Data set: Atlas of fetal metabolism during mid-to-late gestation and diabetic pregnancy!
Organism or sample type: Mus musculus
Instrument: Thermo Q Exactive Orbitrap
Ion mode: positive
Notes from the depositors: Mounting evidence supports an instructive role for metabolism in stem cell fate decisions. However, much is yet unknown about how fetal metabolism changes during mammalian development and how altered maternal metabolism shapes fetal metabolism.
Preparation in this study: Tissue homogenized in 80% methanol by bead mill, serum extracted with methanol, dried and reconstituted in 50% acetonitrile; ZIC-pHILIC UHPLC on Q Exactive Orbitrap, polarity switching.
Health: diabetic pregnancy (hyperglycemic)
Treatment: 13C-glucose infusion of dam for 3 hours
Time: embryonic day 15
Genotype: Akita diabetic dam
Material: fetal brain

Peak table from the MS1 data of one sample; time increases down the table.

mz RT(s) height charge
152.046 583 1.0e5 -
710.217 583 8.8e4 -
281.072 583 6.8e4 -
127.038 583 4.7e4 -
264.046 583 4.5e4 -
521.063 583 4.5e4 -
472.122 583 4.1e4 -
790.005 583 4.0e4 -
267.055 583 3.5e4 -
462.192 583 3.0e4 -
567.966 583 2.4e4 -
484.273 583 2.4e4 -
245.032 583 1.8e4 -
246.035 583 1.6e4 -
258.661 583 1.5e4 -
202.106 583 1.3e4 -
567.928 583 1.2e4 -
277.101 586 1.9e5 1
283.017 586 1.6e5 1
621.315 586 9.1e4 -
709.788 586 8.6e4 -
290.144 586 7.8e4 -
212.074 586 6.6e4 -
212.116 586 6.1e4 -
710.360 586 3.9e4 -
744.079 586 3.8e4 -
221.148 586 3.2e4 -
262.138 586 3.1e4 -
503.101 586 2.1e4 -
351.067 586 1.5e4 -
304.160 589 1.3e5 1
529.984 589 8.8e4 -
212.072 589 5.6e4 -
551.949 589 3.4e4 -
828.252 589 3.2e4 -
372.543 589 1.2e4 -
167.106 589 9.7e3 -
276.154 592 9.8e4 -
350.154 592 8.9e4 -
621.441 592 8.8e4 -
812.089 592 5.9e4 -
446.114 592 5.0e4 -
265.054 592 4.9e4 -
305.040 592 4.8e4 -
212.137 592 4.0e4 -
304.955 592 3.1e4 -
587.106 592 3.0e4 -
386.230 592 3.0e4 -
565.125 592 2.9e4 -
828.419 592 2.4e4 -
452.149 592 2.4e4 -
300.036 592 1.9e4 -
318.047 592 1.8e4 -
335.073 592 1.2e4 -
297.037 592 1.2e4 -
454.158 592 1.2e4 -
115.094 592 1.1e4 -
392.285 592 1.0e4 -
609.185 596 2.1e5 1
336.138 596 2.0e5 1
516.183 596 1.1e5 1
287.086 596 1.1e5 -
488.161 596 1.0e5 -
626.212 596 8.1e4 -
647.141 596 7.5e4 -
424.153 596 5.6e4 -
322.122 596 4.7e4 -
655.166 596 4.6e4 -
349.060 596 4.1e4 -
142.947 596 4.0e4 -
158.044 596 3.8e4 -
547.161 596 3.5e4 -
88.039 596 3.4e4 -
394.143 596 2.9e4 -
269.075 596 2.3e4 -
241.080 596 1.9e4 -
76.273 596 1.8e4 -
290.096 596 1.7e4 -
288.977 596 1.7e4 -
460.165 596 1.5e4 -
378.148 596 1.5e4 -
245.076 596 1.4e4 -
206.054 596 1.3e4 -
177.054 596 1.2e4 -
192.049 599 1.1e5 -
404.023 599 9.9e4 -
186.999 599 8.0e4 -
204.026 599 3.4e4 -
340.078 599 3.2e4 -
395.084 599 2.6e4 -
214.010 602 2.2e5 -
231.036 602 2.0e5 -
366.148 602 1.1e5 -
116.034 602 7.3e4 -
235.992 602 5.1e4 -
313.174 602 4.8e4 -
621.064 602 4.1e4 -
554.139 602 4.0e4 -
828.085 602 2.7e4 -
332.035 602 2.5e4 -
401.245 602 2.0e4 -
247.092 602 1.3e4 -
192.158 602 1.1e4 -
212.058 605 1.4e5 -
238.037 605 1.1e5 -
250.049 605 1.1e5 1
399.142 605 8.1e4 -
147.112 605 7.0e4 -
228.195 605 6.6e4 -
382.198 605 6.2e4 1
383.215 605 5.2e4 -
212.014 605 5.1e4 -
291.081 605 5.1e4 -
826.159 605 3.8e4 -
350.226 605 3.5e4 -
917.244 605 3.5e4 -
235.116 605 3.2e4 -
710.503 605 3.1e4 -
246.132 605 2.6e4 -
571.563 605 1.7e4 -
183.101 605 1.3e4 -
277.198 605 1.1e4 -
171.152 605 8.9e3 -
669.075 609 2.1e5 1
194.117 609 1.3e5 -
919.230 609 9.4e4 2
74.097 609 8.9e4 -
213.093 609 8.4e4 -
651.109 609 5.8e4 1
252.143 609 5.8e4 -
824.242 609 5.3e4 1
146.164 609 4.9e4 -
484.114 609 4.4e4 -
968.719 609 3.6e4 2
153.287 609 3.2e4 -
315.184 609 2.3e4 -
941.209 609 2.1e4 -
877.639 609 2.1e4 -
754.174 609 1.9e4 -
326.055 609 1.8e4 -
290.267 609 1.7e4 -
439.208 609 1.7e4 -
184.046 609 1.6e4 -
238.179 609 1.6e4 -
84.044 609 1.6e4 -
170.128 609 1.0e4 -
225.122 609 9.8e3 -
180.101 609 9.8e3 -
220.181 609 9.6e3 -
198.123 609 9.4e3 -
212.129 612 1.3e5 -
537.096 612 1.3e5 2
613.196 612 8.2e4 -
930.221 612 6.7e4 2
70.570 612 3.1e4 -
632.129 612 2.2e4 -
320.107 612 2.2e4 -
979.206 612 2.1e4 2
613.237 612 1.9e4 -
284.051 612 1.4e4 -
114.055 612 1.2e4 -
200.163 612 1.2e4 -
89.107 612 1.2e4 -
99.055 612 1.1e4 -
134.081 612 1.1e4 -
270.147 612 9.5e3 -
212.104 615 1.1e5 -
277.101 615 8.3e4 -
590.086 615 8.1e4 1
212.124 615 6.5e4 -
355.017 615 6.1e4 -
188.115 615 5.8e4 -
746.093 615 5.7e4 -
657.120 615 4.5e4 -
556.135 615 3.6e4 -
237.195 615 3.3e4 -
372.043 615 2.7e4 -
195.024 615 1.9e4 -
150.026 615 9.7e3 -
612.124 618 1.4e5 -
104.135 618 1.1e5 -
104.080 618 8.8e4 -
388.107 618 7.5e4 2
301.151 618 5.1e4 -
775.208 618 4.7e4 1
104.102 618 4.2e4 -
204.146 618 3.9e4 -
206.151 618 3.9e4 -
375.221 618 3.9e4 -
104.122 618 2.2e4 -
300.190 618 1.9e4 -
134.966 618 1.8e4 -
467.994 618 1.4e4 -
118.072 618 1.0e4 -
104.096 621 2.2e5 1
104.103 621 1.1e5 -
733.104 621 9.7e4 1
273.146 621 8.8e4 -
245.075 621 4.9e4 -
104.100 621 4.8e4 -
308.089 621 4.8e4 -
104.112 621 4.6e4 -
212.051 621 3.8e4 -
104.116 621 3.7e4 -
148.096 621 2.3e4 -
285.068 621 2.1e4 -
201.158 621 1.3e4 -
270.057 621 1.3e4 -
106.050 621 1.2e4 -
92.071 621 8.7e3 -
248.075 625 9.6e4 1
249.070 625 4.8e4 -
338.063 625 1.7e4 -
279.001 625 1.5e4 -
168.989 625 1.5e4 -
397.100 625 1.4e4 -
104.118 628 2.3e5 1
104.110 628 1.8e5 -
142.938 628 8.9e4 -
105.104 628 8.3e4 -
212.012 628 4.2e4 -
137.982 628 3.3e4 -
529.983 628 2.2e4 -
262.886 628 2.0e4 -
252.976 628 2.0e4 -
176.961 628 1.9e4 -
133.027 628 1.4e4 -
158.912 628 1.2e4 -
354.024 628 1.2e4 -
260.000 628 1.2e4 -
244.022 628 8.9e3 -
104.096 631 1.9e5 -
164.007 631 1.9e4 -
164.920 631 1.8e4 -
104.111 634 1.0e5 -
104.079 634 7.9e4 -
621.941 634 1.7e4 -
104.192 634 1.5e4 -
100.039 634 6.6e3 -
523.969 638 7.6e4 1
117.102 638 6.3e4 -
265.110 638 3.9e4 -
564.995 638 2.7e4 -
466.011 638 2.3e4 -
563.946 638 2.3e4 -
731.181 638 2.2e4 -
604.918 638 1.1e4 -
270.179 638 1.1e4 -
315.057 638 1.1e4 -
626.899 638 1.0e4 -
718.039 638 1.0e4 -
128.106 638 8.4e3 -
187.107 638 6.8e3 -
116.107 638 6.8e3 -
202.143 638 6.4e3 -
484.973 641 2.2e5 1
444.029 641 1.8e5 1
506.955 641 1.3e5 1
547.969 641 1.1e5 1
506.941 641 4.1e4 -
528.939 641 3.2e4 -
524.952 641 2.0e4 -
310.007 641 1.5e4 -
561.965 641 1.5e4 -
720.949 641 1.4e4 -
541.978 641 1.3e4 -
264.052 641 1.1e4 -
522.929 641 1.0e4 -
129.018 641 1.0e4 -
422.033 641 9.5e3 -
204.086 641 6.3e3 -
297.055 645 1.4e5 1
193.033 645 1.0e5 1
407.041 645 9.2e4 1
296.096 645 8.3e4 1
256.029 645 6.4e4 1
606.081 645 5.7e4 1
224.075 645 5.0e4 -
147.028 645 4.6e4 -
698.967 645 3.2e4 1
175.023 645 2.9e4 -
363.138 645 2.8e4 -
205.129 645 2.8e4 -
426.102 645 2.1e4 -
256.041 645 2.0e4 -
238.091 645 1.6e4 -
139.002 645 1.6e4 -
313.032 645 1.5e4 -
192.049 645 1.2e4 -
569.950 645 1.2e4 -
262.142 645 1.1e4 -
89.071 645 1.0e4 -
284.195 645 9.0e3 -
397.163 645 8.1e3 -
508.940 645 8.1e3 -
236.997 648 8.7e4 1
264.070 648 6.0e4 -
368.039 648 3.6e4 -
286.052 648 3.1e4 -
274.039 648 2.5e4 -
278.010 648 2.4e4 -
385.065 648 2.1e4 -
243.025 648 1.9e4 -
407.028 648 1.5e4 -
272.006 648 1.2e4 -
429.022 648 1.1e4 -
354.005 648 9.9e3 -
225.015 648 9.4e3 -
252.970 651 1.2e4 -
215.048 651 1.2e4 -
258.978 651 1.0e4 -
151.086 651 7.9e3 -
341.001 654 1.8e5 1
406.143 654 5.3e4 -
212.114 654 3.8e4 -
212.010 654 3.2e4 -
344.011 654 1.6e4 -
299.992 654 1.1e4 -
440.960 654 1.1e4 -
201.159 654 7.8e3 -
113.071 654 7.1e3 -
216.158 654 5.2e3 -
483.989 658 2.2e5 1
362.983 658 7.2e4 1
322.991 658 5.8e4 1
250.037 658 4.4e4 -
384.965 658 2.0e4 -
347.021 658 1.1e4 -
400.968 658 1.0e4 -
188.091 658 8.4e3 -
462.143 658 7.3e3 -
112.050 658 7.0e3 -
400.145 658 6.2e3 -
212.072 661 3.8e4 -
505.955 661 3.7e4 -
298.185 661 3.6e4 -
505.971 661 3.2e4 -
344.047 661 2.3e4 -
546.984 661 2.0e4 -
219.133 661 1.7e4 -
522.985 661 1.6e4 -
103.087 661 1.6e4 -
190.156 661 1.4e4 -
527.938 661 1.3e4 -
519.049 661 1.3e4 -
167.106 661 8.3e3 -
206.101 661 7.1e3 -
153.127 661 7.1e3 -
206.054 661 7.1e3 -
306.091 665 2.4e5 1
328.073 665 1.1e5 1
112.087 665 5.7e4 -
175.143 665 3.7e4 -
539.160 665 2.3e4 -
263.086 665 1.7e4 -
402.224 665 1.6e4 -
133.090 665 1.5e4 -
104.042 665 8.2e3 -
189.148 665 7.7e3 -
344.074 668 3.9e4 -
464.078 668 2.6e4 -
243.136 668 1.9e4 -
349.029 668 1.6e4 -
213.119 668 1.3e4 -
156.097 668 5.9e3 -
344.183 671 7.2e4 1
155.078 671 6.8e4 -
424.099 671 5.7e4 1
446.081 671 1.3e4 -
371.011 671 1.3e4 -
173.116 671 9.5e3 -
177.086 671 9.0e3 -
387.137 671 7.0e3 -
133.056 675 2.6e4 -
133.102 675 2.4e4 -
133.092 675 2.3e4 -
177.060 675 2.3e4 -
163.107 675 2.2e4 -
212.178 675 1.7e4 -
133.107 675 1.5e4 -
84.045 675 5.0e3 -
133.079 679 4.3e4 -
133.091 679 2.4e4 -
214.645 679 1.4e4 -
218.983 682 1.9e4 -
459.615 682 1.2e4 -
262.905 682 9.1e3 -
410.029 682 9.1e3 -
116.056 682 7.9e3 -
235.164 682 7.4e3 -
250.179 682 6.5e3 -
188.957 682 6.5e3 -
212.059 686 7.3e4 -
133.115 686 1.5e4 -
133.103 686 1.4e4 -
369.247 689 1.6e5 1
311.198 689 1.9e4 -
332.052 689 1.1e4 -
158.921 689 1.0e4 -
240.924 689 8.2e3 -
